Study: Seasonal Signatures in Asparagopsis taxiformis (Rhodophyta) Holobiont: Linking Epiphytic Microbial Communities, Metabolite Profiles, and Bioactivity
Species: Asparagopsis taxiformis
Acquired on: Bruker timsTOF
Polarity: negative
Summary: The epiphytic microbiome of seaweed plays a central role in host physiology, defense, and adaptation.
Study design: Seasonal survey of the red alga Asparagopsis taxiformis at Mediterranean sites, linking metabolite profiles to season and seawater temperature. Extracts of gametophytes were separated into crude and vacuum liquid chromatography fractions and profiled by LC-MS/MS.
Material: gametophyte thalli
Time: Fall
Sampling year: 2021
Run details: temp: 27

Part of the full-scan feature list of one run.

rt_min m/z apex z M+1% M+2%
6.91 646.5207 7.9e3 - - -
6.91 322.8383 7.0e3 - - -
6.91 626.5125 5.9e3 - - -
6.91 484.6712 5.5e3 - - -
6.91 684.4960 5.0e3 - - -
6.91 480.6750 4.8e3 - - -
6.94 433.2593 3.8e4 1 30 -
6.94 482.6726 7.7e3 - - -
6.94 774.4341 7.6e3 - - -
6.94 770.4369 7.5e3 - - -
6.94 531.0726 7.4e3 - - -
6.94 529.0762 4.9e3 - - -
6.97 309.1741 4.9e3 - - -
7.02 305.2155 4.9e3 - - -
7.08 199.1705 5.2e4 1 13 -
7.08 565.0341 4.1e4 1 20 65
7.08 563.0367 2.6e4 1 23 -
7.08 569.0289 9.2e3 - - -
7.08 491.3226 7.3e3 - - -
7.10 423.6597 2.1e4 - - -
7.10 421.6618 1.4e4 - - -
7.10 425.6575 1.4e4 - - -
7.12 297.2435 8.6e3 - - -
7.14 271.2281 6.7e3 - - -
7.14 694.6592 6.1e3 1 41 98
7.15 325.1845 1.1e4 1 24 -
7.21 293.1782 9.8e3 - - -
7.26 343.1917 2.3e4 1 23 -
7.26 547.1105 4.9e3 - - -
7.28 714.9285 1.2e4 1 26 -
7.30 249.1861 1.2e4 - - -
7.30 335.2233 6.4e3 - - -
7.30 696.6745 5.1e3 1 44 94
7.34 299.2594 1.0e4 1 18 -
7.40 339.2002 9.8e3 1 24 -
7.44 598.9955 2.6e4 1 21 84
7.44 596.9984 1.4e4 1 25 -
7.44 602.9894 1.0e4 1 20 26
7.44 225.1863 7.8e3 1 19 -
7.46 653.3013 7.2e3 - - -
7.48 595.0448 4.9e3 - - -
7.53 547.0337 4.9e3 - - -
7.55 213.1861 1.1e4 - - -
7.59 675.0115 1.0e4 1 28 94
7.59 716.9439 7.6e3 1 25 -
7.59 673.0141 5.9e3 - - -
7.65 297.2439 3.5e4 1 21 -
7.65 473.2831 1.3e4 1 28 -
7.65 379.1679 7.1e3 - - -
7.65 377.1698 5.9e3 - - -
7.65 399.1519 5.8e3 - - -
7.65 401.1501 5.4e3 - - -
7.67 345.2470 7.8e3 1 26 -
7.67 313.2389 7.8e3 1 20 -
7.74 251.2019 7.8e3 1 20 -
7.77 368.3170 5.0e3 - - -
7.79 299.2018 8.5e4 1 22 -
7.85 472.9114 5.1e3 - - -
7.87 233.1548 1.1e5 1 16 -
7.87 447.1377 9.0e3 1 19 -
7.87 221.1548 7.2e3 - - -
7.87 425.1565 6.3e3 - - -
7.89 433.2595 4.9e3 - - -
7.91 239.2018 1.4e4 - - -
7.93 391.2492 7.1e3 - - -
7.95 419.2800 1.2e4 1 28 -
7.99 255.2332 5.8e4 1 19 -
8.01 491.3228 2.3e4 1 27 -
8.01 301.2176 2.2e4 1 24 -
8.01 551.3439 1.9e4 1 30 -
8.01 692.9768 1.2e4 1 23 92
8.01 537.3282 6.3e3 - - -
8.01 696.9718 6.1e3 - - -
8.01 690.9804 5.1e3 - - -
8.04 227.2019 5.5e5 1 15 1
8.04 579.0500 1.5e4 - - -
8.04 581.0474 1.0e4 - - -
8.04 577.0528 8.8e3 - - -
8.04 657.0006 7.0e3 - - -
8.04 658.9983 5.3e3 - - -
8.06 253.2175 2.3e4 1 18 -
8.06 627.2970 5.2e3 - - -
8.08 840.8247 5.5e3 - - -
8.13 451.1160 4.1e4 1 21 46
8.13 449.1186 3.3e4 1 20 -
8.13 277.2175 2.3e4 1 20 -
8.13 250.1452 1.2e4 - - -
8.13 393.2646 6.4e3 - - -
8.13 413.1421 6.3e3 - - -
8.13 415.1396 5.3e3 - - -
8.17 485.0771 1.4e5 1 20 63
8.17 483.0800 8.7e4 1 21 -
8.17 489.0715 2.9e4 1 19 14
8.17 449.1011 1.9e4 - - -
8.17 447.1033 1.7e4 - - -
8.17 612.9894 6.7e3 - - -
8.17 565.0031 6.6e3 - - -
8.17 567.0009 6.5e3 - - -
8.23 666.0596 4.8e3 1 51 -
8.29 205.1597 2.0e6 1 14 1
8.29 221.1544 7.1e3 - - -
8.31 519.0375 2.1e4 1 25 85
8.31 641.0052 1.4e4 - - -
8.31 517.0406 1.2e4 - - -
8.31 643.0024 1.1e4 - - -
8.31 505.3527 8.9e3 - - -
8.31 523.0327 7.8e3 - - -
8.31 639.0083 7.7e3 - - -
8.31 644.9992 5.3e3 - - -
8.36 253.2172 2.4e5 1 17 -
8.36 613.0103 3.0e4 - - -
8.36 615.0075 2.8e4 - - -
8.36 301.2173 1.8e4 - - -
8.36 611.0128 1.6e4 - - -
8.36 617.0047 1.2e4 - - -
8.38 126.9050 5.3e5 - - -
8.38 559.2136 8.3e3 1 27 -
8.41 535.1695 1.4e4 1 27 35
8.41 172.9103 1.2e4 - - -
8.41 499.1922 1.0e4 1 27 -
8.41 621.4000 9.2e3 1 40 -
8.41 545.1980 7.5e3 1 27 -
8.41 405.2677 5.2e3 - - -
8.43 341.2696 7.1e3 - - -
8.43 363.2901 5.3e3 - - -
8.45 281.2486 1.2e4 1 24 -
8.47 303.2330 5.8e4 1 24 -
8.51 241.2173 2.6e5 1 16 2
8.51 766.9565 8.3e3 - - -
8.51 772.9476 6.7e3 - - -
8.53 768.9532 1.7e4 1 26 79
8.55 353.3058 2.7e4 1 25 -
8.57 279.2329 7.5e4 1 19 -
8.62 433.3318 4.4e4 1 29 5
8.62 634.9132 7.6e3 - - -
8.62 632.9156 6.8e3 - - -
8.64 427.3788 7.1e3 - - -
8.66 301.2172 5.2e4 1 24 -
8.68 484.3054 1.4e4 - - -
8.72 521.1404 5.8e3 - - -
8.72 495.0803 5.6e3 - - -
8.72 499.0745 5.5e3 - - -
8.74 497.0772 7.8e3 - - -
8.76 305.1975 4.2e4 1 25 9
8.76 352.3226 1.4e4 - - -
8.79 443.3167 1.9e4 1 35 -
8.79 412.3434 1.1e4 - - -
8.81 267.2332 4.3e4 1 17 -
8.81 351.2907 1.2e4 1 23 -
8.81 534.3026 8.4e3 - - -
8.89 305.2487 1.6e4 1 29 -
8.89 355.2282 6.0e3 - - -
8.91 697.4069 1.4e4 1 37 -
8.96 711.4226 1.1e4 1 44 -
8.99 255.2331 5.4e6 1 17 2
8.99 585.5281 6.7e4 1 43 12
8.99 377.3053 1.6e4 - - -
8.99 561.4375 9.2e3 1 37 -
8.99 323.2207 9.1e3 1 20 -
8.99 663.5049 7.7e3 1 52 -
8.99 295.2258 6.1e3 - - -
8.99 337.2363 5.2e3 - - -
9.02 690.2832 2.9e4 1 29 6
9.02 228.8331 1.8e4 - - -
9.02 676.2706 1.1e4 1 28 -
9.02 284.2597 9.5e3 1 22 -
9.02 226.8350 9.2e3 - - -
9.02 658.2770 8.7e3 1 32 -
9.02 729.6255 8.2e3 1 57 23
9.02 896.5423 5.2e3 - - -
9.04 672.2930 5.2e3 1 37 -
9.07 355.3220 7.7e3 1 28 -
9.07 597.0068 7.1e3 - - -
9.07 595.0092 6.5e3 - - -
9.13 303.2331 8.3e4 1 22 -
9.13 633.5274 5.2e3 - - -
9.16 596.9663 1.1e4 - - -
9.19 281.2486 1.3e6 1 19 2
9.19 331.0566 3.0e4 1 14 -
9.19 611.5434 2.7e4 1 51 14
9.19 594.9696 1.0e4 - - -
9.19 598.9647 7.5e3 - - -
9.21 687.3116 3.3e4 - - -
9.21 496.3641 1.3e4 - - -
9.21 516.2878 7.9e3 1 33 -
9.21 434.2459 6.6e3 - - -
9.21 432.2483 5.5e3 - - -
9.24 700.3239 5.6e4 1 33 6
9.24 461.3634 1.5e4 1 32 -
9.24 295.2643 1.4e4 1 23 -
9.28 695.3117 3.2e5 1 40 9
9.28 681.2959 1.8e5 1 36 9
9.28 138.9400 9.5e3 - - -
9.28 680.3175 9.4e3 - - -
9.28 140.9379 9.1e3 - - -
9.28 499.3636 7.5e3 - - -
9.31 688.3151 6.1e3 - - -
9.31 640.3023 5.2e3 1 35 -
9.34 686.3081 1.0e5 - - -
9.34 415.3065 4.5e4 1 25 -
